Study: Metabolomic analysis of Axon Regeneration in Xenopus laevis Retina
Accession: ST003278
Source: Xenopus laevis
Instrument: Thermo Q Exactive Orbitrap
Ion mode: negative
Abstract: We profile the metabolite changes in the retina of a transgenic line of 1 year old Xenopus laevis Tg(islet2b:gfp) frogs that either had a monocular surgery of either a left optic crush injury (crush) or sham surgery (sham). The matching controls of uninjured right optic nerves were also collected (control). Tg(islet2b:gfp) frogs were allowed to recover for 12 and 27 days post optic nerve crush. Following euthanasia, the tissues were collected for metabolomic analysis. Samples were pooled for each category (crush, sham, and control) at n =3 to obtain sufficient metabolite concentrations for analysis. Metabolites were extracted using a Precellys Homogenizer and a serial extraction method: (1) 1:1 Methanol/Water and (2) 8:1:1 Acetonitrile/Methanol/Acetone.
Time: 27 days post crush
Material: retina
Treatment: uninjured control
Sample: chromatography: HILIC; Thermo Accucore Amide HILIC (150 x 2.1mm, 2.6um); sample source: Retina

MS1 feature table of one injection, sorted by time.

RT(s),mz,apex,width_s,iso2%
75,125.899,2.0e4,13,-
75,182.896,1.9e4,4,-
75,218.817,1.9e4,7,-
75,298.943,1.8e4,12,-
75,336.859,1.7e4,4,-
75,287.078,1.6e4,6,-
75,210.884,1.4e4,5,-
75,142.896,1.4e4,6,-
75,210.867,1.2e4,6,-
75,188.933,1.2e4,5,-
75,258.916,1.2e4,5,-
75,326.830,1.1e4,5,-
75,199.886,1.1e4,6,-
75,118.004,1.1e4,7,-
75,159.886,1.1e4,5,-
75,305.963,1.1e4,7,-
75,110.975,1.1e4,6,-
75,197.803,1.0e4,10,-
75,126.880,9.4e3,5,-
75,118.013,9.2e3,5,-
75,248.887,9.0e3,6,-
75,102.956,8.7e3,5,-
75,119.946,8.3e3,6,-
75,332.123,8.1e3,13,-
75,307.961,7.8e3,7,-
75,231.932,6.9e3,5,-
75,179.902,6.9e3,5,-
75,264.935,6.8e3,4,-
75,277.821,6.3e3,7,-
75,309.959,6.3e3,4,-
75,384.936,6.0e3,4,-
75,153.899,6.0e3,19,-
75,178.880,5.8e3,7,-
75,115.003,5.7e3,8,-
75,177.844,5.7e3,7,-
76,218.093,1.8e5,6,-
76,222.830,1.3e5,4,-
76,224.827,1.2e5,4,-
76,68.994,9.7e4,7,-
76,212.884,8.8e4,4,-
76,193.815,8.6e4,7,-
76,186.897,6.3e4,5,-
76,300.097,4.4e4,6,-
76,226.824,4.3e4,4,-
76,292.896,4.1e4,6,-
76,197.889,3.8e4,5,-
76,186.103,3.5e4,6,-
76,314.113,3.5e4,5,-
76,215.880,3.4e4,4,-
76,196.811,3.4e4,5,-
76,159.878,3.1e4,5,-
76,168.886,2.6e4,4,-
76,207.918,2.4e4,5,-
76,161.875,2.3e4,5,-
76,143.864,2.1e4,5,-
76,194.988,1.9e4,10,-
76,146.965,1.7e4,6,-
76,173.084,1.5e4,6,-
76,267.875,1.5e4,7,-
76,122.893,1.2e4,5,-
76,336.078,1.1e4,7,-
76,237.886,1.0e4,5,-
76,220.834,7.5e3,5,-
76,175.981,7.5e3,4,-
76,213.883,7.3e3,6,-
76,215.877,7.1e3,5,-
76,381.160,6.5e3,7,-
76,316.948,6.3e3,10,-
76,195.816,5.7e3,10,-
77,172.091,9.7e3,10,-
77,215.138,5.6e3,12,-
81,132.867,6.5e4,9,-
82,239.904,1.8e5,4,-
82,225.796,1.7e5,4,-
82,245.895,1.7e5,4,-
82,190.928,1.2e5,4,-
82,160.841,1.1e5,6,-
82,292.897,8.8e4,4,-
82,224.909,8.4e4,4,-
82,186.897,8.3e4,4,-
82,207.918,6.4e4,3,-
82,107.993,6.3e4,4,-
82,213.916,5.5e4,4,-
82,197.889,5.3e4,4,-
82,162.982,5.3e4,17,-
82,195.906,5.1e4,4,-
82,123.901,4.8e4,3,-
82,265.878,4.7e4,5,-
82,185.865,4.7e4,4,-
82,227.794,4.3e4,5,-
82,157.872,4.2e4,6,-
82,129.975,3.7e4,4,-
82,180.899,3.1e4,4,-
82,146.938,2.7e4,4,-
82,138.859,2.4e4,6,-
82,244.807,2.2e4,5,-
82,138.005,2.0e4,5,-
82,325.185,2.0e4,4,-
82,312.732,2.0e4,5,-
82,246.805,1.8e4,12,-
82,241.905,1.6e4,14,-
82,248.961,1.6e4,4,-
82,149.912,1.4e4,4,-
82,128.959,1.4e4,4,-
82,159.869,1.4e4,6,-
82,314.729,1.4e4,7,-
82,241.911,1.4e4,4,-
82,215.877,1.4e4,7,-
82,175.981,1.3e4,4,-
82,161.875,1.3e4,6,-
82,210.884,1.2e4,4,-
82,103.919,9.9e3,4,-
82,238.858,8.8e3,6,-
82,184.902,8.6e3,10,-
82,275.906,7.5e3,21,-
82,241.907,7.4e3,8,-
82,315.734,6.9e3,15,-
82,343.894,6.4e3,13,-
82,290.901,5.9e3,10,-
84,162.838,4.8e4,9,-
86,222.830,2.5e5,4,-
86,193.815,1.2e5,4,-
86,226.824,7.8e4,5,-
86,205.839,6.3e4,6,-
86,164.835,3.6e4,3,-
86,203.799,2.1e4,4,-
86,218.817,1.5e4,6,-
86,220.834,1.4e4,4,-
86,158.846,9.2e3,3,-
86,239.760,7.8e3,4,-
86,243.755,7.6e3,5,-
86,345.184,6.5e3,17,-
86,178.833,5.9e3,5,-
87,212.884,1.5e5,3,-
87,165.000,1.5e5,4,-
87,155.873,1.2e5,7,-
87,249.849,1.1e5,5,-
87,186.897,9.7e4,3,-
87,251.846,7.2e4,5,-
87,139.001,7.1e4,13,-
87,242.899,6.2e4,3,-
87,207.918,4.3e4,3,-
87,240.902,4.3e4,3,-
87,186.103,4.3e4,4,-
87,168.886,4.1e4,3,-
87,328.128,3.9e4,8,-
87,188.894,3.2e4,3,-
87,276.868,2.9e4,4,-
87,242.896,2.8e4,4,-
87,277.131,2.8e4,7,-
87,247.892,2.5e4,3,-
87,314.113,2.5e4,7,-
87,159.878,2.4e4,3,-
87,141.867,2.3e4,3,-
87,173.084,2.2e4,7,-
87,157.870,2.2e4,6,-
87,213.883,1.6e4,3,-
87,122.893,1.5e4,3,-
87,170.883,1.5e4,7,-
87,253.843,1.1e4,10,-
87,172.083,1.1e4,15,-
87,228.821,8.7e3,5,-
87,278.865,8.5e3,7,-
87,163.928,7.6e3,21,-
87,110.975,6.9e3,6,-
87,124.890,5.7e3,18,-
90,190.928,8.5e4,3,-
90,137.008,4.3e4,4,-
90,129.975,3.4e4,3,-
90,146.938,2.1e4,6,-
90,128.959,2.0e4,4,-
90,248.961,1.8e4,3,-
90,241.892,1.5e4,8,-
90,247.853,5.9e3,17,-
90,258.916,5.7e3,9,-
91,223.798,1.6e5,4,-
91,221.800,1.6e5,4,-
91,155.873,1.1e5,4,-
91,186.001,1.0e5,8,-
91,225.796,8.9e4,4,-
91,249.849,8.6e4,7,-
91,82.971,8.0e4,7,-
91,113.988,7.1e4,8,-
91,186.103,6.1e4,3,-
91,251.846,5.0e4,6,-
91,123.901,2.9e4,4,-
91,235.926,2.2e4,8,-
91,216.884,1.9e4,8,-
91,180.899,1.8e4,8,-
91,159.868,1.7e4,3,-
91,122.893,1.3e4,9,-
91,189.931,1.3e4,20,-
91,244.897,8.0e3,8,-
91,245.903,7.6e3,12,-
92,222.830,2.3e5,5,-
92,118.013,1.2e4,7,-
92,242.887,5.6e3,5,-
93,112.986,2.0e4,8,-
94,107.993,2.3e5,7,-
94,207.836,2.0e5,6,-
